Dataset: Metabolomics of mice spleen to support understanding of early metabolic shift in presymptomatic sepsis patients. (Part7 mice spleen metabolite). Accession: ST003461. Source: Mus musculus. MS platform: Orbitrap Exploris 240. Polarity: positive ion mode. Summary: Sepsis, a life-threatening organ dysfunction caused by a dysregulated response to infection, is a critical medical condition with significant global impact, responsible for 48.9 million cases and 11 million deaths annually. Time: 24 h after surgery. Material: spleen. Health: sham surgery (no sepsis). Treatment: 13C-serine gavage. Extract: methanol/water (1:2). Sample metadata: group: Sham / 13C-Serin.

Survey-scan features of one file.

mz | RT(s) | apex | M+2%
730.385 | 355 | 2.1e5 | -
393.212 | 355 | 1.7e5 | -
333.192 | 355 | 1.7e5 | -
792.249 | 355 | 1.6e6 | -
660.376 | 355 | 1.5e6 | -
792.449 | 355 | 1.3e6 | -
791.848 | 355 | 6.7e5 | -
253.128 | 355 | 6.2e5 | -
660.042 | 355 | 5.4e5 | -
373.281 | 355 | 4.6e5 | -
594.026 | 355 | 2.6e5 | -
501.754 | 355 | 2.1e5 | -
330.179 | 355 | 2.1e5 | -
669.529 | 355 | 1.6e5 | -
270.155 | 355 | 1.6e5 | -
796.645 | 355 | 1.5e5 | -
803.032 | 355 | 1.5e5 | -
439.224 | 356 | 8.2e5 | -
481.743 | 356 | 7.3e5 | -
276.181 | 356 | 5.1e5 | -
159.102 | 356 | 3.2e5 | -
456.743 | 356 | 3.1e5 | -
258.170 | 356 | 2.9e5 | -
795.052 | 356 | 2.8e5 | -
794.852 | 356 | 2.5e5 | -
662.544 | 356 | 2.4e5 | -
474.267 | 356 | 2.3e5 | -
795.253 | 356 | 2.0e5 | -
662.377 | 356 | 1.4e5 | -
476.248 | 357 | 8.3e5 | -
304.150 | 357 | 7.7e5 | -
261.090 | 357 | 6.8e5 | -
313.122 | 357 | 4.4e5 | -
466.274 | 357 | 2.8e5 | -
345.145 | 357 | 2.4e5 | -
393.266 | 357 | 1.5e5 | -
288.192 | 357 | 1.6e6 | -
310.174 | 357 | 5.2e5 | -
253.152 | 357 | 4.1e5 | -
365.182 | 357 | 2.7e5 | -
